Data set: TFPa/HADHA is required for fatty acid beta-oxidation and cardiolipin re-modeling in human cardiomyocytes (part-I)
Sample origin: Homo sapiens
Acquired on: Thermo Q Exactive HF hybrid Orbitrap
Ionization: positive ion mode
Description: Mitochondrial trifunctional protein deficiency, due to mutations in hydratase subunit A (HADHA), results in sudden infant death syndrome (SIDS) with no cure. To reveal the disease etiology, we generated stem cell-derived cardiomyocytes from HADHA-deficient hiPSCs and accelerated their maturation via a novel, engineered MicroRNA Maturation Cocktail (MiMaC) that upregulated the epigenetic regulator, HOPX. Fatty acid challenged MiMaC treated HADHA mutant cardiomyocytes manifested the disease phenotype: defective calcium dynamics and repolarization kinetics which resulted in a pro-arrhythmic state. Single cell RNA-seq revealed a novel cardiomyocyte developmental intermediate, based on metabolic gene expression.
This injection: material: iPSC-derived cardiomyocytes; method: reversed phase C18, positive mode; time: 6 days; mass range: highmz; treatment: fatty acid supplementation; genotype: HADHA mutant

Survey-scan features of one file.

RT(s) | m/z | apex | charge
560 | 1837.752 | 3.8e4 | -
560 | 1609.884 | 3.7e4 | -
560 | 1622.883 | 3.7e4 | -
560 | 1670.829 | 3.5e4 | 1
560 | 1834.753 | 3.4e4 | 1
560 | 1572.410 | 3.4e4 | -
560 | 1662.374 | 3.4e4 | -
560 | 1544.462 | 1.0e5 | 1
560 | 1528.940 | 6.5e4 | 1
560 | 1639.877 | 5.6e4 | -
560 | 1697.830 | 4.8e4 | 1
560 | 1675.836 | 4.7e4 | -
560 | 1776.790 | 4.2e4 | -
560 | 1654.841 | 4.2e4 | 1
560 | 1714.810 | 4.1e4 | 1
560 | 1570.417 | 4.0e4 | -
560 | 1780.793 | 4.0e4 | 1
560 | 1763.797 | 3.9e4 | -
560 | 1704.839 | 3.9e4 | -
560 | 1761.815 | 3.5e4 | -
560 | 1641.901 | 3.3e4 | -
560 | 1602.415 | 5.5e4 | -
560 | 1604.401 | 4.5e4 | -
560 | 1747.840 | 3.3e4 | 1
560 | 1546.955 | 8.0e4 | -
560 | 1574.439 | 7.0e4 | -
560 | 1777.789 | 5.4e4 | -
560 | 1565.905 | 5.2e4 | -
560 | 1645.898 | 4.6e4 | -
560 | 1744.850 | 4.2e4 | -
560 | 1629.930 | 4.1e4 | -
560 | 1690.847 | 3.5e4 | -
560 | 1707.831 | 3.5e4 | -
560 | 1836.749 | 3.3e4 | -
561 | 1687.886 | 3.6e4 | -
561 | 1690.860 | 3.3e4 | -
562 | 1461.980 | 5.9e4 | -
562 | 1664.874 | 3.4e4 | 1
562 | 1439.997 | 6.5e4 | -
562 | 1586.941 | 4.4e4 | -
562 | 1528.014 | 3.8e4 | -
564 | 1462.983 | 5.7e4 | -
564 | 1686.899 | 4.3e4 | -
564 | 1664.895 | 3.8e4 | -
565 | 1627.938 | 5.5e4 | 1
566 | 1521.054 | 3.5e5 | 1
566 | 1526.011 | 3.3e5 | 1
566 | 1505.034 | 2.8e5 | 1
566 | 1547.995 | 2.0e5 | 1
566 | 1569.978 | 1.5e5 | 1
566 | 1687.903 | 4.0e4 | 1
567 | 1529.023 | 5.0e4 | -
567 | 1445.942 | 4.9e4 | 1
567 | 1685.891 | 3.8e4 | -
568 | 1467.924 | 4.4e4 | 1
570 | 1551.902 | 6.8e4 | -
571 | 1419.007 | 9.4e4 | 1
571 | 1609.855 | 3.9e4 | -
571 | 1493.943 | 2.6e5 | -
571 | 1472.960 | 2.2e5 | -
571 | 1469.941 | 3.7e4 | -
571 | 1497.468 | 1.3e5 | -
571 | 1423.963 | 1.1e5 | 1
571 | 1484.967 | 1.1e5 | -
571 | 1401.982 | 1.1e5 | 1
571 | 1448.043 | 9.8e4 | -
571 | 1552.902 | 8.0e4 | 1
571 | 1564.897 | 6.6e4 | -
571 | 1606.888 | 6.5e4 | -
571 | 1566.908 | 6.0e4 | -
571 | 1698.835 | 5.5e4 | -
571 | 1623.863 | 4.8e4 | -
571 | 1667.353 | 4.7e4 | -
571 | 1482.945 | 4.5e4 | 1
571 | 1611.855 | 4.3e4 | 1
571 | 1530.037 | 4.0e4 | -
571 | 1811.749 | 3.9e4 | -
571 | 1594.389 | 3.8e4 | 1
571 | 1625.374 | 3.8e4 | -
571 | 1676.848 | 3.7e4 | -
571 | 1629.377 | 3.3e4 | -
571 | 1508.458 | 1.5e5 | -
571 | 1519.454 | 8.6e4 | -
571 | 1667.852 | 4.0e4 | -
571 | 1625.883 | 3.4e4 | -
571 | 1725.819 | 3.5e4 | -
571 | 1684.850 | 3.4e4 | -
572 | 1430.003 | 2.9e5 | 1
572 | 1494.943 | 2.1e5 | -
572 | 1507.454 | 1.7e5 | 2
572 | 1639.884 | 1.3e5 | -
572 | 1696.833 | 9.7e4 | -
572 | 1495.460 | 8.9e4 | -
572 | 1536.423 | 8.3e4 | 2
572 | 1486.976 | 6.2e4 | 2
572 | 1577.407 | 5.3e4 | -
572 | 1494.445 | 5.3e4 | -
572 | 1484.462 | 5.1e4 | -
572 | 1590.413 | 4.8e4 | -
572 | 1666.354 | 4.4e4 | -
572 | 1403.988 | 4.2e4 | -
572 | 1600.912 | 3.8e4 | -
572 | 1652.843 | 3.6e4 | -
572 | 1559.431 | 3.5e4 | 2
572 | 1512.929 | 3.3e4 | 2
572 | 1447.031 | 3.0e5 | -
572 | 1637.876 | 2.1e5 | -
572 | 1496.462 | 1.5e5 | -
572 | 1485.470 | 1.3e5 | 1
572 | 1581.924 | 1.1e5 | -
572 | 1608.396 | 1.0e5 | -
572 | 1515.943 | 1.0e5 | -
572 | 1595.887 | 6.8e4 | -
572 | 1565.408 | 6.5e4 | 2
572 | 1650.386 | 6.3e4 | -
572 | 1529.926 | 5.0e4 | -
572 | 1654.845 | 4.9e4 | -
572 | 1605.391 | 4.7e4 | -
572 | 1752.791 | 4.7e4 | -
572 | 1756.793 | 4.6e4 | -
572 | 1699.842 | 4.4e4 | 1
572 | 1612.872 | 4.2e4 | -
572 | 1547.068 | 4.2e4 | 1
572 | 1545.461 | 3.9e4 | -
572 | 1503.448 | 3.8e4 | 1
572 | 1531.043 | 3.8e4 | -
572 | 1670.835 | 3.5e4 | 1
572 | 1524.920 | 3.5e4 | -
572 | 1586.883 | 3.5e4 | -
572 | 1626.895 | 3.5e4 | -
572 | 1538.939 | 4.4e4 | -
572 | 1651.871 | 4.0e4 | -
573 | 1561.434 | 5.0e4 | -
573 | 1596.396 | 3.4e4 | -
573 | 1506.949 | 1.4e5 | -
573 | 1608.896 | 1.0e5 | -
573 | 1607.394 | 7.6e4 | 2
573 | 1581.428 | 5.9e4 | -
573 | 1656.850 | 5.6e4 | -
573 | 1567.913 | 5.3e4 | 1
573 | 1598.908 | 5.2e4 | -
573 | 1471.250 | 4.9e4 | -
573 | 1514.441 | 4.9e4 | 1
573 | 1558.930 | 4.7e4 | -
573 | 1483.453 | 4.4e4 | -
573 | 1556.133 | 4.4e4 | -
573 | 1614.876 | 4.3e4 | -
573 | 1653.841 | 4.0e4 | -
573 | 1432.005 | 3.9e4 | -
573 | 1624.865 | 3.8e4 | -
573 | 1735.812 | 3.3e4 | -
573 | 1485.971 | 1.2e5 | -
573 | 1590.918 | 6.0e4 | -
573 | 1647.901 | 4.7e4 | -
573 | 1555.417 | 4.5e4 | 2
573 | 1723.843 | 4.5e4 | -
573 | 1618.394 | 3.8e4 | 1
573 | 1705.860 | 3.8e4 | -
573 | 1583.398 | 3.4e4 | 2
573 | 1636.876 | 1.9e5 | -
573 | 1593.894 | 8.3e4 | 1
573 | 1535.919 | 7.8e4 | -
573 | 1571.890 | 7.5e4 | 1
573 | 1640.892 | 6.8e4 | -
573 | 1621.405 | 6.1e4 | -
573 | 1665.863 | 5.8e4 | -
573 | 1629.854 | 4.1e4 | 1
573 | 1585.906 | 3.9e4 | 1
573 | 1560.429 | 3.8e4 | -
573 | 1574.411 | 3.5e4 | 2
573 | 1610.884 | 3.3e4 | -
574 | 1508.964 | 3.4e5 | 2
574 | 1580.921 | 2.3e5 | -
574 | 1579.418 | 1.5e5 | 2
574 | 1491.957 | 1.4e5 | -
574 | 1695.831 | 1.2e5 | -
574 | 1518.452 | 8.5e4 | -
574 | 1587.934 | 7.6e4 | -
574 | 1551.442 | 7.5e4 | -
574 | 1487.991 | 6.3e4 | -
574 | 1541.113 | 6.2e4 | 1
574 | 1546.431 | 6.2e4 | -
574 | 1548.427 | 6.1e4 | 2
574 | 1596.890 | 5.8e4 | -
574 | 1505.447 | 5.7e4 | 2
574 | 1534.977 | 5.6e4 | -
574 | 1678.858 | 5.0e4 | -
574 | 1668.852 | 4.9e4 | -
574 | 1610.402 | 4.5e4 | -
574 | 1539.951 | 4.1e4 | 1
574 | 1606.388 | 4.1e4 | -
574 | 1493.449 | 4.0e4 | -
574 | 1527.927 | 3.8e4 | -
574 | 1477.208 | 3.6e4 | -
574 | 1582.927 | 7.3e4 | -
574 | 1650.885 | 6.2e4 | -
574 | 1524.416 | 5.0e4 | 1
574 | 1516.446 | 4.1e4 | 2
574 | 1588.412 | 4.1e4 | -
574 | 1657.859 | 4.0e4 | -
574 | 1634.383 | 3.9e4 | 1
574 | 1679.363 | 3.8e4 | -
574 | 1639.379 | 3.3e4 | -
574 | 1687.823 | 3.3e4 | -
574 | 1592.918 | 9.3e4 | -
574 | 1616.888 | 4.5e4 | -
574 | 1654.857 | 3.6e4 | 1
574 | 1588.936 | 6.0e4 | 1
574 | 1510.472 | 3.4e5 | 1
574 | 1510.977 | 2.0e5 | -
574 | 1549.437 | 2.0e5 | 2
574 | 1578.416 | 1.5e5 | -
574 | 1662.893 | 1.3e5 | -
574 | 1492.952 | 1.1e5 | -
574 | 1580.425 | 1.1e5 | -
574 | 1617.911 | 7.5e4 | 1
574 | 1609.400 | 7.4e4 | -
574 | 1645.898 | 7.3e4 | 1
574 | 1500.483 | 6.9e4 | -
574 | 1753.786 | 6.7e4 | 1
574 | 1537.933 | 6.6e4 | -
574 | 1576.407 | 6.5e4 | -
574 | 1606.921 | 6.4e4 | -
574 | 1609.899 | 6.4e4 | -
574 | 1638.376 | 6.0e4 | 2
574 | 1622.405 | 5.8e4 | -
574 | 1567.416 | 5.5e4 | 1
574 | 1666.861 | 5.3e4 | -
574 | 1599.906 | 5.2e4 | -
574 | 1454.220 | 5.1e4 | 1
574 | 1779.807 | 4.9e4 | -
574 | 1472.253 | 4.6e4 | -
574 | 1528.443 | 4.6e4 | 2
574 | 1739.477 | 4.6e4 | 1
574 | 1751.786 | 4.4e4 | -
574 | 1677.851 | 4.4e4 | -
574 | 1589.412 | 4.3e4 | 2
574 | 1631.850 | 4.2e4 | -
574 | 1641.892 | 4.2e4 | -
574 | 1724.828 | 4.2e4 | -
574 | 1477.093 | 4.2e4 | -
574 | 1696.335 | 4.1e4 | 1
574 | 1604.393 | 4.0e4 | -
574 | 1710.838 | 3.7e4 | -
574 | 1703.849 | 3.7e4 | 1
574 | 1597.400 | 3.6e4 | 2
574 | 1530.941 | 3.5e4 | -
574 | 1757.794 | 3.5e4 | 1
574 | 1665.354 | 3.5e4 | -
574 | 1709.340 | 3.4e4 | 1
574 | 1675.848 | 3.4e4 | -
574 | 1628.884 | 3.4e4 | -
574 | 1774.796 | 3.3e4 | -
574 | 1522.474 | 1.8e5 | 1
574 | 1635.873 | 1.8e5 | -
574 | 1513.938 | 1.5e5 | 1
574 | 1693.829 | 1.1e5 | 1
574 | 1204.335 | 1.0e5 | -
574 | 1621.906 | 9.8e4 | 1
574 | 1591.423 | 9.7e4 | 2
574 | 1720.849 | 7.4e4 | 1
574 | 1697.834 | 6.9e4 | -
574 | 1680.863 | 6.5e4 | -
574 | 1547.425 | 6.1e4 | -
574 | 1561.941 | 6.1e4 | 2
574 | 1648.888 | 5.4e4 | 1
574 | 1658.866 | 5.2e4 | -
574 | 1708.846 | 4.9e4 | -
574 | 1651.383 | 4.9e4 | 1
574 | 1555.129 | 4.9e4 | -
574 | 1488.486 | 4.7e4 | -
574 | 1615.882 | 4.6e4 | -
574 | 1558.433 | 4.4e4 | -
574 | 1737.817 | 4.3e4 | 1
574 | 1554.417 | 4.2e4 | -
574 | 1616.385 | 4.2e4 | 1
574 | 1668.357 | 4.1e4 | 1
574 | 1716.835 | 3.8e4 | -
574 | 1652.866 | 3.6e4 | -
574 | 1569.932 | 3.6e4 | -
574 | 1706.340 | 3.5e4 | 2
575 | 1203.335 | 9.2e4 | -
575 | 1592.428 | 8.8e4 | -
575 | 1202.335 | 7.4e4 | -
575 | 1587.954 | 5.7e4 | -
575 | 1679.861 | 5.6e4 | -
575 | 1632.856 | 4.2e4 | -
575 | 1205.335 | 7.3e4 | 1
575 | 1619.908 | 7.0e4 | -
575 | 1665.880 | 5.9e4 | -
575 | 1755.788 | 5.5e4 | -
575 | 1512.978 | 4.1e4 | -
575 | 1838.761 | 3.9e4 | -
575 | 1709.841 | 3.8e4 | -
575 | 1695.336 | 3.8e4 | -
575 | 1530.453 | 4.0e4 | -
575 | 1533.467 | 1.5e5 | 1
575 | 1593.430 | 5.2e4 | -
575 | 1649.381 | 4.2e4 | -
575 | 1812.750 | 3.3e4 | -
576 | 1511.990 | 1.3e5 | -
576 | 1512.490 | 7.3e4 | -
576 | 1707.852 | 4.3e4 | -
576 | 1538.437 | 4.0e4 | -
576 | 1589.944 | 3.6e4 | -
576 | 1533.971 | 1.2e5 | -
576 | 1567.925 | 4.2e4 | -
576 | 1680.361 | 3.9e4 | 1
576 | 1663.895 | 9.8e4 | -
576 | 1780.806 | 4.2e4 | -
576 | 1541.949 | 3.4e4 | -
577 | 1646.911 | 3.5e4 | -
577 | 1604.937 | 1.6e5 | 1
577 | 1664.895 | 7.8e4 | -
577 | 1535.485 | 3.8e4 | -
577 | 1605.430 | 3.5e4 | -
577 | 1512.990 | 3.4e4 | -
577 | 1546.978 | 2.4e5 | 1
577 | 1527.012 | 8.3e4 | -
577 | 1722.851 | 6.7e4 | -
577 | 1781.806 | 4.3e4 | 1
577 | 1540.959 | 3.4e4 | -
578 | 1545.975 | 2.5e5 | -
578 | 1548.983 | 3.8e4 | -
580 | 1472.963 | 3.7e4 | -
584 | 1528.031 | 8.1e4 | -
584 | 1523.070 | 7.3e4 | 1
584 | 1507.055 | 5.9e4 | 1
584 | 1550.012 | 5.2e4 | 1
584 | 1571.996 | 4.6e4 | 1
585 | 1529.035 | 7.1e4 | 1
589 | 1471.957 | 3.5e4 | -
590 | 1553.917 | 4.2e4 | -
590 | 1555.923 | 3.6e4 | -
590 | 1473.973 | 1.5e5 | -
590 | 1426.985 | 5.1e4 | -
590 | 1495.960 | 1.4e5 | 1
591 | 1474.977 | 1.3e5 | -
591 | 1451.997 | 2.5e5 | -
591 | 1425.981 | 6.2e4 | -
591 | 1403.999 | 5.3e4 | -
591 | 1421.026 | 4.5e4 | 1
592 | 1554.922 | 4.5e4 | -
592 | 1453.001 | 2.1e5 | -
592 | 1447.042 | 1.9e5 | 1
592 | 1638.895 | 5.2e4 | 1
592 | 1499.990 | 2.9e5 | -
592 | 1480.021 | 2.4e5 | -
592 | 1430.015 | 2.0e5 | 1
592 | 1582.941 | 4.4e4 | 1
592 | 1405.003 | 4.3e4 | -
592 | 1521.975 | 2.5e5 | -
592 | 1523.984 | 1.3e5 | -
592 | 1579.934 | 9.8e4 | 1
593 | 1640.898 | 3.5e4 | 1
593 | 1664.913 | 3.3e4 | -
593 | 1500.995 | 2.6e5 | -
593 | 1522.979 | 2.1e5 | -
593 | 1730.452 | 4.4e4 | -
593 | 1704.437 | 4.2e4 | 1
593 | 1581.938 | 7.9e4 | -
593 | 1637.891 | 4.9e4 | -
594 | 1607.959 | 3.4e4 | -
594 | 1731.455 | 5.2e4 | -
594 | 1756.466 | 3.5e4 | -
595 | 1504.027 | 1.4e5 | -
595 | 1628.404 | 3.9e4 | 1
595 | 1757.470 | 3.8e4 | -
595 | 1482.045 | 1.2e5 | 1
595 | 1279.356 | 6.3e4 | 1
595 | 1276.357 | 6.2e4 | 1
596 | 1505.032 | 1.1e5 | -
596 | 1499.070 | 1.1e5 | 1
596 | 1526.007 | 9.0e4 | 1
596 | 1278.357 | 8.5e4 | -
596 | 1547.993 | 7.4e4 | 1
596 | 1680.437 | 4.9e4 | -
596 | 1484.055 | 4.8e4 | -
596 | 1654.421 | 4.7e4 | 1
596 | 1605.951 | 3.6e4 | 1
597 | 1681.441 | 5.6e4 | -
599 | 1706.452 | 5.7e4 | 1
600 | 1732.468 | 7.1e4 | 1
600 | 1758.483 | 5.7e4 | 1
607 | 1471.960 | 5.0e4 | -
608 | 1427.997 | 8.8e4 | 1
608 | 1406.015 | 7.6e4 | -
608 | 1423.042 | 6.4e4 | 1
608 | 1449.977 | 6.2e4 | 1
608 | 1472.963 | 4.4e4 | -
609 | 1407.018 | 6.0e4 | -
612 | 1502.006 | 4.1e4 | -
612 | 1503.010 | 3.6e4 | -
612 | 1242.115 | 3.5e4 | -
613 | 1523.990 | 3.6e4 | -
613 | 1268.130 | 7.0e4 | 1
613 | 1454.012 | 6.8e4 | 1
613 | 1481.031 | 5.8e4 | -
613 | 1433.033 | 4.5e4 | -
614 | 1458.045 | 8.1e4 | -
